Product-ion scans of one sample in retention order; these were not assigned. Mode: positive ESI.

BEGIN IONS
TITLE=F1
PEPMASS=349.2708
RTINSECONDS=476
165.0109 6
270.7000 7
278.2807 8
304.2697 12
306.2421 13
306.2727 10
307.2425 9
307.9225 13
311.8113 8
333.2766 7
335.1978 10
335.7446 7
346.9448 4
347.1812 20
347.2118 10
347.2567 11
349.2701 100
END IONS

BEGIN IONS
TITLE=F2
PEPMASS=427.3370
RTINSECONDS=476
95.0534 16
135.0760 14
181.2054 13
184.9838 17
189.1268 16
217.0805 17
262.0950 10
264.2227 11
291.7809 20
299.1946 18
300.2007 4
304.6795 16
321.2264 13
397.6688 14
398.7809 27
422.0557 14
424.3158 14
425.2182 11
425.2876 24
425.2946 32
425.6739 4
427.3420 100
END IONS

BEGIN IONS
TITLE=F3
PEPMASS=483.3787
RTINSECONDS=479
155.0340 7
165.0565 6
193.0938 8
201.0903 6
229.1819 6
245.2453 7
271.0006 7
274.9664 6
294.8650 6
295.2650 6
300.3310 6
301.2146 6
363.2462 5
365.2937 8
401.1562 6
421.2986 7
444.3644 6
462.2286 6
471.6904 7
481.3615 60
481.8201 8
483.3792 100
END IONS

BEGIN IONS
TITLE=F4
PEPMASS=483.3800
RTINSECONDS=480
147.0824 9
189.0199 6
203.9656 7
207.0957 8
226.9461 7
231.0906 8
250.7905 7
301.2221 6
353.1707 7
354.2000 6
382.0757 6
387.3105 7
425.2713 6
443.3589 6
449.5196 8
480.3439 6
480.4022 6
480.5593 6
481.1802 6
481.3636 100
481.7905 10
483.3798 83
END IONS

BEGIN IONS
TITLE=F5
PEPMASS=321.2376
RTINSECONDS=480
109.1073 19
131.0627 16
153.1640 14
166.9596 8
176.0133 12
191.1686 12
224.2497 10
226.7633 7
227.2041 6
242.2442 3
247.2343 19
255.0700 8
259.1485 15
264.0544 12
265.2503 10
277.1429 10
283.2629 13
287.2563 7
319.1143 9
319.1641 8
321.2383 100
END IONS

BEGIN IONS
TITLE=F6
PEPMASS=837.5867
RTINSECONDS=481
216.0669 9
227.9577 9
253.1537 8
295.1732 9
315.2307 12
333.1855 9
383.3255 8
430.9583 13
431.3675 14
466.3207 10
507.3047 12
513.3564 10
566.8803 12
605.7961 14
693.4442 8
704.4360 10
773.5799 10
774.5189 10
801.4719 13
835.5093 11
835.6070 10
837.5869 100
END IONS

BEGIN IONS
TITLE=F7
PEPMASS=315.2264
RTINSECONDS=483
143.8180 4
150.1810 3
152.1337 2
230.1024 7
236.2383 7
240.1671 7
255.2323 4
272.2688 5
273.2656 11
277.2159 8
290.2689 8
291.2848 5
292.7336 8
311.1826 4
313.0990 7
315.2280 100
END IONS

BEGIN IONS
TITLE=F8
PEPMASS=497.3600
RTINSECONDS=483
117.1419 6
142.9335 7
226.9497 13
244.1687 8
292.1788 8
332.6991 6
355.2584 9
376.2897 7
381.2752 56
382.2800 32
395.2907 11
414.2984 8
423.2965 10
438.3098 11
439.3190 25
457.1390 7
458.3185 8
466.3061 10
466.8225 12
495.2780 10
495.3427 15
497.3626 100
END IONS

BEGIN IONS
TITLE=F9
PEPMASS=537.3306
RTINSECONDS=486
221.1578 20
237.2242 23
243.2116 24
253.2201 20
256.2538 23
299.2288 18
307.2695 14
326.0706 18
343.2805 20
353.2492 22
377.2011 15
393.2357 13
400.2525 16
407.2591 22
471.3195 13
485.8047 18
495.3441 22
502.4212 18
535.3145 22
535.3543 14
535.4094 14
537.3279 100
END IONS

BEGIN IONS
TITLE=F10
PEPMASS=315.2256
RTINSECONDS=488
93.1169 4
103.0745 36
248.7268 19
253.2579 17
254.2597 24
271.2708 39
272.2701 23
272.2813 36
273.2597 21
275.2392 27
291.2826 34
302.9895 16
312.3276 27
313.0984 32
313.1778 21
313.2287 14
315.2258 100
END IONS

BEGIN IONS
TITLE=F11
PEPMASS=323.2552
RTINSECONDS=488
146.8216 16
177.1821 6
181.9910 11
207.1756 20
240.7994 16
265.2812 16
269.9109 12
315.9539 24
318.7336 12
320.1565 10
320.2491 21
321.1652 14
321.2674 20
323.2544 100
END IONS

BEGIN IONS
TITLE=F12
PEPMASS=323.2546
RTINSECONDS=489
117.0640 25
174.1878 22
185.1322 28
210.1020 22
265.0184 29
265.7122 30
275.2007 23
279.2701 32
321.2433 28
323.2534 100
END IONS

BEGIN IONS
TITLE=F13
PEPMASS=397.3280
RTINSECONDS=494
226.1045 3
229.1734 2
232.2600 2
245.1150 2
298.2141 3
321.2013 2
327.3947 3
329.2398 3
330.2480 3
331.2340 2
340.1533 2
344.8607 3
345.1971 3
354.2451 3
358.9846 2
360.7402 2
369.3761 3
373.2111 2
375.2055 3
377.2129 4
389.3579 2
397.3284 100
END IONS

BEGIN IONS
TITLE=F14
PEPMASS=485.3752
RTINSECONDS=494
160.1789 12
173.1443 10
185.1327 16
199.0020 12
231.1979 11
255.2099 10
265.1390 8
272.1952 11
315.6892 15
320.2104 6
330.7415 12
347.2821 11
347.8387 9
367.2752 18
368.8598 14
371.2504 13
429.2785 10
481.6989 7
482.3628 10
483.3158 11
483.3677 19
485.3782 100
END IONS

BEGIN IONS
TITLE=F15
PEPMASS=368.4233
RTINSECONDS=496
96.0358 5
112.1131 4
121.0995 6
155.0888 4
159.1201 6
256.7351 5
265.9400 5
299.1944 5
301.1945 4
301.2186 4
301.7888 5
329.2374 5
329.7359 5
331.7992 8
349.3398 5
356.4022 6
359.9655 5
366.2002 3
368.4247 100
END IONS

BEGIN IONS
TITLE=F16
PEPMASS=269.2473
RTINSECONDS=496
95.0887 43
107.0835 28
123.1185 41
135.1198 34
149.1276 45
150.1322 27
154.1310 39
157.1304 40
158.9569 39
165.1591 45
166.9313 34
171.1700 39
171.8816 34
177.1638 27
203.0712 37
205.1935 41
223.2057 32
224.2020 28
225.2104 31
226.8652 35
267.1650 40
269.2480 100
END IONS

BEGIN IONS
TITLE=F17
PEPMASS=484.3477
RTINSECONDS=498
181.1221 32
214.1538 37
226.9490 25
231.1933 29
240.1452 32
259.1707 34
264.2677 27
273.7042 39
289.2295 26
296.7926 37
309.2283 33
359.2633 29
371.2450 28
428.3100 29
429.2822 27
441.7173 29
481.2437 29
481.2686 62
481.3651 100
481.7464 32
482.2751 28
482.3320 28
END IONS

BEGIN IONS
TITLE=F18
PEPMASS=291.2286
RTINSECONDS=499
152.0797 67
158.9671 100
177.0500 25
206.8524 24
207.8814 47
224.9419 56
226.9497 67
237.1079 28
267.0546 21
273.2208 53
289.1148 50
289.1405 44
289.2875 32
291.2296 89
END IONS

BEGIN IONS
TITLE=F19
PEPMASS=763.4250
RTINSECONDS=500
151.0335 16
226.9482 17
235.1262 16
316.7369 16
329.2196 17
378.8964 13
507.4126 13
556.8369 15
643.4734 29
685.3604 14
694.8605 14
728.5102 16
730.4684 16
730.9571 13
730.9955 19
731.4954 18
743.7379 14
755.5356 16
760.7059 16
760.7581 15
761.5269 16
763.4174 100
END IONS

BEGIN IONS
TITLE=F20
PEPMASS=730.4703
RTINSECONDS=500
184.8999 29
226.9463 45
315.1979 33
373.2536 27
377.1860 31
406.3161 30
439.3326 27
446.8864 32
566.8949 46
592.8282 33
664.4257 30
664.9388 30
686.7418 28
699.4429 31
706.1332 41
722.6558 45
727.5059 96
727.7690 49
727.9996 56
728.4581 55
728.4995 58
730.4757 100
END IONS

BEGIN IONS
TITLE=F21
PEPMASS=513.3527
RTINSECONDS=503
123.0384 14
184.9808 13
218.1195 11
226.9399 10
229.2243 11
242.9135 12
242.9414 12
274.9733 13
280.8893 12
297.2181 95
298.2198 22
299.2148 13
339.2221 14
340.2373 12
362.4391 11
397.2737 12
455.3273 12
480.7989 13
498.4538 11
510.3697 10
511.4116 14
513.3539 100
END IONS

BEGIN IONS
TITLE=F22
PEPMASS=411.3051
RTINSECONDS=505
145.0928 23
161.1246 21
167.0469 20
203.8630 4
223.1243 23
231.2477 18
232.2142 17
242.2842 22
301.1354 12
306.6799 9
345.2114 10
348.3581 14
366.1465 13
366.3745 8
391.3156 12
401.4356 14
408.3398 18
409.2533 17
409.2976 19
409.3318 20
409.3990 15
411.3074 100
END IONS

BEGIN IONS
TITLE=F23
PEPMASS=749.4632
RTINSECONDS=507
226.9582 12
228.2012 17
270.9914 16
273.1877 10
330.2675 10
340.1313 10
390.2813 13
518.1160 13
526.6908 11
548.3682 10
703.4855 11
712.9506 10
725.7887 12
725.8370 15
730.5364 10
734.7438 11
746.4814 15
746.6605 14
747.0167 15
747.5179 16
747.6896 11
749.4689 100
END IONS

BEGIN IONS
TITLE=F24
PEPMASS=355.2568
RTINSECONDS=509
99.0631 11
105.0849 9
113.0868 15
129.0699 11
151.0628 10
171.1441 12
221.1135 8
228.2103 9
250.7339 8
287.1790 8
294.2850 7
313.2857 14
314.3046 12
327.2893 12
331.3246 7
347.6793 11
351.6689 10
352.9540 11
353.2794 11
353.3131 5
355.2553 100
END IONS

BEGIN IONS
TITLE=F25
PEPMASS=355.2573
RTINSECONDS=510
167.1863 15
295.2764 9
313.2985 24
317.1412 18
331.3080 14
332.3003 10
337.3406 11
352.2220 11
353.2639 11
355.2587 100
END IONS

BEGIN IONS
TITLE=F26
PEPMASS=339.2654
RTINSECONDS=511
79.0163 15
94.0413 6
111.1187 12
171.1598 9
191.1990 6
195.9034 12
197.1059 9
211.8459 6
225.1091 10
271.1587 9
271.1948 6
297.1841 10
303.3140 11
304.2906 11
321.3142 13
322.3190 12
327.1788 2
337.0910 12
337.2781 8
339.2658 100
END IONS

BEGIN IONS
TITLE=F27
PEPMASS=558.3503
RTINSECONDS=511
186.0520 9
263.2563 10
285.1791 9
297.2836 12
319.3422 8
453.6733 9
460.8745 9
469.3173 9
490.3562 9
491.2255 17
524.3580 100
524.8647 72
525.3610 24
525.8484 20
535.3456 12
535.7832 9
554.8719 27
555.3625 19
555.3910 9
555.5028 10
556.5092 9
556.6820 14
END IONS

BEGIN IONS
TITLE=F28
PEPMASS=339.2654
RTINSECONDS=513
111.1121 21
123.9036 29
134.9994 19
159.9671 15
202.8668 15
203.0653 21
282.2753 13
285.3533 16
293.2884 15
297.2247 14
301.0733 17
321.3193 18
327.9779 16
336.6746 7
337.0984 17
337.1971 19
337.3140 20
339.2646 100
END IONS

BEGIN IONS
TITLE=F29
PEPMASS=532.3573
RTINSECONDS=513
135.1174 15
226.9519 14
227.9485 18
243.2331 18
307.1750 20
398.2796 14
404.2359 26
461.3266 13
465.2163 16
465.3745 13
466.1054 15
475.2507 13
499.9078 12
521.3596 33
521.8687 15
527.0694 11
528.5189 13
529.3583 18
529.4115 15
529.9108 16
530.3415 19
532.3572 100
END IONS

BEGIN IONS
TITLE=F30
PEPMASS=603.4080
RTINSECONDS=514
197.0805 11
226.9701 14
296.7242 15
334.1270 12
348.2581 13
358.2570 12
362.9245 10
364.9368 10
417.1224 11
418.6644 12
430.9211 13
535.6721 12
556.9256 13
572.3666 16
574.1011 15
582.4865 11
585.1314 20
600.8828 13
601.3610 10
601.4705 45
601.5758 13
603.4053 100
END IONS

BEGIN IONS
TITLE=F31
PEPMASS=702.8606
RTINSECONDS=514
98.9778 23
126.0576 14
158.9643 33
226.9567 33
227.9516 18
362.9283 16
430.9116 100
431.9174 14
437.1656 19
456.3220 16
471.8857 15
498.8983 13
566.8709 15
575.8287 16
632.3974 16
634.8844 18
641.0858 14
653.0338 18
659.4580 16
678.4059 20
699.9650 20
700.6323 14
END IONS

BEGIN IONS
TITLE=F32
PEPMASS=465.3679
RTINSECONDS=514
223.7492 14
227.2040 10
228.2071 9
237.2119 7
265.0028 10
303.3571 1
363.7667 6
396.2845 13
428.8742 10
431.1153 11
461.2842 8
462.2380 7
462.2679 9
463.1927 7
463.2784 3
463.3417 14
463.3495 11
463.3667 10
465.3674 100
END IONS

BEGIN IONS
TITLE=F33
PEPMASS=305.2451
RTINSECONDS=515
166.0633 13
235.1596 9
241.0808 10
265.2135 9
268.2560 12
271.7159 10
293.1013 11
303.1527 12
305.2417 100
END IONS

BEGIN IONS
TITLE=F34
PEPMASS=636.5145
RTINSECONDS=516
158.9665 81
226.9491 79
227.9457 32
239.2518 33
243.1371 39
253.1758 34
283.2662 41
362.9234 100
370.9114 39
391.1979 43
430.9131 81
435.1581 39
498.8945 63
502.4034 42
566.3024 38
566.4871 43
603.9018 39
633.4312 32
633.4672 37
633.9802 54
634.4405 34
636.5230 77
END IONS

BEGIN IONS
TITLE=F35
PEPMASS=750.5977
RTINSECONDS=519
120.9924 8
207.2420 9
226.9471 10
299.2326 11
360.3207 9
365.1503 10
367.2527 11
413.2639 100
414.2723 35
415.2700 20
420.6587 10
476.9062 10
551.3557 10
588.4106 9
680.4145 10
681.4481 10
706.1229 9
718.3929 10
746.3241 17
746.7864 10
747.9693 10
748.5006 9
END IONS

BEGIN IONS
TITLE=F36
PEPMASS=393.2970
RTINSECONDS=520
93.0652 8
119.0864 10
148.8862 7
149.0251 30
157.8499 5
158.1200 7
167.0385 7
169.0415 10
200.0197 9
201.1585 8
257.0255 7
281.1767 7
323.2235 10
327.2147 8
350.8185 7
361.3567 8
368.8179 4
377.3908 7
390.1832 5
390.2146 4
391.3076 6
393.2998 100
END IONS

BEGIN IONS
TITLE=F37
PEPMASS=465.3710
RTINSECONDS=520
133.8205 5
226.9583 9
269.2447 15
330.2350 11
362.9247 7
414.0270 5
424.2625 11
430.9207 10
440.8942 13
459.1924 6
460.2635 3
462.3924 12
463.2530 9
463.3496 18
465.3669 100
END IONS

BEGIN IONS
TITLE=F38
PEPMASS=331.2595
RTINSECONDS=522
117.0642 22
118.1413 16
162.1344 21
165.0542 20
238.8639 17
263.1172 15
277.1129 17
315.2542 19
329.2574 23
331.2590 100
END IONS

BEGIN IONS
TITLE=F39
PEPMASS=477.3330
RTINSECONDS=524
138.0040 30
153.0336 25
158.0175 22
226.9386 55
266.1188 36
270.9818 34
278.8721 5
295.3035 25
339.1669 36
341.3109 36
394.2433 42
409.1616 26
413.2662 25
438.8532 25
474.3496 32
474.4016 17
474.4450 26
475.3241 31
475.3588 24
477.3322 100
END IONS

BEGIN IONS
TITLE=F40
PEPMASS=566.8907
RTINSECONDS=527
107.0855 16
123.0301 16
141.1736 19
158.9619 23
226.9463 33
240.1267 19
285.2123 18
294.9395 18
295.0773 16
362.9265 100
362.9926 16
363.9412 33
430.9135 64
430.9581 16
431.9106 18
431.9461 18
497.8187 16
498.8990 32
501.3509 18
530.7864 16
563.4780 16
564.6644 16
END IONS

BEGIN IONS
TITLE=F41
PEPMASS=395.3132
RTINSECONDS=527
123.1207 28
150.0297 23
164.1069 17
197.2118 25
215.0266 24
319.2528 18
321.3259 17
327.1531 17
329.2408 16
346.3404 15
352.8190 24
370.8307 17
390.2260 20
393.2085 19
393.2894 39
395.3114 100
END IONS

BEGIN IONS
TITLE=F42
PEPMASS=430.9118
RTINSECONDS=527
129.1059 11
158.9594 20
174.0961 14
198.9709 13
207.0641 3
218.1872 9
226.9506 100
227.9548 22
294.9372 5
297.0945 10
318.8582 6
319.1853 7
362.9319 11
363.9374 5
428.3014 9
429.2740 11
429.3265 16
END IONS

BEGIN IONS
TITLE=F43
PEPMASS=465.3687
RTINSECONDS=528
108.0309 2
135.1221 16
158.9694 13
159.0773 4
163.1141 11
167.1267 15
224.1364 15
226.9555 17
242.9105 11
272.7502 7
336.3864 7
338.2286 8
363.8615 11
372.0505 14
391.0088 11
395.2668 12
395.3143 14
424.3317 11
447.3951 12
463.3535 48
463.7024 11
465.3707 100
END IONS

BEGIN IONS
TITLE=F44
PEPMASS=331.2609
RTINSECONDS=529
175.1087 25
282.0982 49
288.2961 9
292.2533 24
321.7542 4
329.2488 25
331.2583 100
END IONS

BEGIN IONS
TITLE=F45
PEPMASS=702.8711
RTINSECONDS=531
135.0482 15
158.9657 53
226.9523 37
227.9609 18
294.9376 14
362.9277 20
430.9138 100
490.3340 17
498.8926 37
566.8884 19
577.4160 15
582.8929 21
584.4533 15
634.8569 17
671.8956 15
684.1157 20
698.4221 22
699.5060 14
699.5552 18
700.5698 16
700.9333 14
701.1652 14
END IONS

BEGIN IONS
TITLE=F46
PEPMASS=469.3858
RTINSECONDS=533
140.9656 10
201.1358 14
264.1288 5
268.9507 14
371.3485 15
372.9573 11
424.8281 15
428.2892 13
443.3127 11
451.4458 11
466.3680 24
467.3227 18
467.3872 14
469.3849 100
END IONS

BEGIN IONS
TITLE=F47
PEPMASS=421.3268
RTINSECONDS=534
84.0732 3
243.2921 6
271.9913 4
275.3266 6
300.8385 9
322.2433 7
327.1494 6
338.0858 7
358.2379 6
372.1886 7
376.7487 10
398.0771 8
405.2450 9
416.1877 3
418.3140 12
418.3994 7
418.7130 11
419.2670 7
421.3300 100
END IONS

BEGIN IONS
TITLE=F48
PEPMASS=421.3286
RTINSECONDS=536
150.0225 23
152.1484 15
200.9327 21
213.7998 19
216.9221 33
227.1111 18
373.2380 17
419.2528 29
419.3205 22
421.3254 100
END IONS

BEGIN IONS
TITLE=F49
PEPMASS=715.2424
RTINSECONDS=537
142.9393 25
164.9222 73
187.1476 22
221.0692 26
232.9053 58
300.8964 67
442.2955 24
527.3721 27
539.3919 29
574.3689 26
604.5432 22
647.2579 100
649.4386 26
683.9753 28
684.6938 35
688.4538 35
688.7724 27
691.4023 30
695.6898 29
711.4374 25
712.4623 36
715.2474 33
END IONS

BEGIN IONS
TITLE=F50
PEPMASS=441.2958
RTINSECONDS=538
132.0901 11
138.1396 9
176.1507 14
200.1013 9
201.1218 7
201.1642 11
218.9289 12
343.1774 9
373.2112 11
373.2689 7
377.3173 11
399.2977 9
403.3047 12
424.3854 7
428.2606 11
434.2454 10
434.9839 6
438.5010 12
438.7570 9
439.2158 8
439.4911 7
441.2983 100
END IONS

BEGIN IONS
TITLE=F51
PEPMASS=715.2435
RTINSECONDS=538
142.9342 20
164.9202 100
232.9052 64
234.9141 17
300.8985 60
355.2273 26
430.9214 17
538.0012 18
575.1846 17
599.0356 26
647.2610 46
648.2562 52
649.8898 22
677.9191 22
691.4281 20
691.7631 20
694.7816 21
695.1069 24
700.6118 24
702.8683 18
712.1273 21
715.2363 23
END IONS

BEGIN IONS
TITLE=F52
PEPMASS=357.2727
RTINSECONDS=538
131.9644 19
218.9141 22
304.7003 16
340.3626 31
343.8008 26
345.8039 28
347.2599 34
355.2086 26
355.2857 49
357.2729 100
END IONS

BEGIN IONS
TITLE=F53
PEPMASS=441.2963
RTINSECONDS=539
247.0599 11
257.3093 10
268.2394 2
372.1656 6
377.1738 5
407.3391 9
408.3762 7
423.3851 7
425.3777 4
438.4939 6
439.1360 8
439.4947 7
441.2967 100
END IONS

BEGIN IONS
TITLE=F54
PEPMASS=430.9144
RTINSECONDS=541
120.1006 7
158.9694 8
159.9697 11
166.9004 11
226.9508 100
264.1480 9
294.9406 7
295.9395 8
298.0352 10
298.2998 7
362.2384 8
362.9168 7
362.9433 17
383.2669 7
387.1262 9
428.2437 9
428.2973 8
428.3673 9
429.3167 11
END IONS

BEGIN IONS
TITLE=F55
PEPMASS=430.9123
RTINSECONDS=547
90.1015 8
158.9612 11
187.0032 7
226.9012 8
226.9518 100
227.1921 4
227.9590 7
228.9655 7
324.1651 6
362.9283 23
362.9815 8
363.2053 7
365.1233 6
374.0190 9
396.3045 8
428.2276 9
428.3388 7
429.2043 5
429.2455 7
429.2784 7
429.3120 8
429.3407 11
END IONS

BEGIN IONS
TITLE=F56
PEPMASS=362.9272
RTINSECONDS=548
90.0977 11
105.9517 14
113.0445 15
158.9657 100
161.8128 10
226.9509 92
227.9595 14
227.9908 7
228.9475 15
295.0947 10
295.1836 7
302.7717 10
357.0564 3
360.3169 13
361.1637 13
361.1956 18
361.2318 10
361.3002 11
361.3377 11
END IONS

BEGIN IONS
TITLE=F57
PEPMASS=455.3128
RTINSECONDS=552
204.1420 31
206.2403 26
213.8377 55
226.9492 33
228.2674 41
265.8784 49
291.2779 30
327.7117 19
352.1057 37
352.1580 34
360.3283 39
389.3148 29
413.2558 36
452.2965 53
452.3557 28
452.5156 100
453.3468 28
453.5113 15
455.3076 84
END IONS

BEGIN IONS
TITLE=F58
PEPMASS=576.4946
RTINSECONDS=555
164.9220 32
184.9295 12
192.1742 10
220.1643 11
226.9567 10
236.1280 7
267.3016 8
268.0082 9
303.2219 8
378.7217 9
378.8921 13
427.3217 10
437.1864 10
489.3380 15
539.4328 10
551.6914 9
552.3694 10
573.2144 14
573.4527 33
574.3157 12
574.4133 11
576.4982 100
END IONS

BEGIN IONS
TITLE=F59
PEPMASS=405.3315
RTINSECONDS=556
134.9996 24
158.9620 5
186.0845 17
226.9402 16
250.1732 12
335.1868 13
338.0240 21
339.1483 13
356.1582 22
363.0916 21
363.2812 15
367.1761 11
402.0705 9
403.2005 25
405.3323 100
END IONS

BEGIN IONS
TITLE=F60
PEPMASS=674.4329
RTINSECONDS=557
236.2352 15
311.0912 18
333.9490 14
335.2997 21
336.9381 15
369.3493 19
438.2902 20
602.4844 15
625.0518 17
640.4454 100
640.5521 19
640.9467 90
641.0106 18
641.4453 40
641.7348 18
642.4517 24
654.9225 19
671.4570 24
671.9470 37
672.1431 15
672.4189 16
672.5985 26
END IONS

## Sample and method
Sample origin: Homo sapiens
Mass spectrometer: maXis
Preparation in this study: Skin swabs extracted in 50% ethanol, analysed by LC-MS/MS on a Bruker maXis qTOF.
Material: facial skin swab
Time: day 6
Title: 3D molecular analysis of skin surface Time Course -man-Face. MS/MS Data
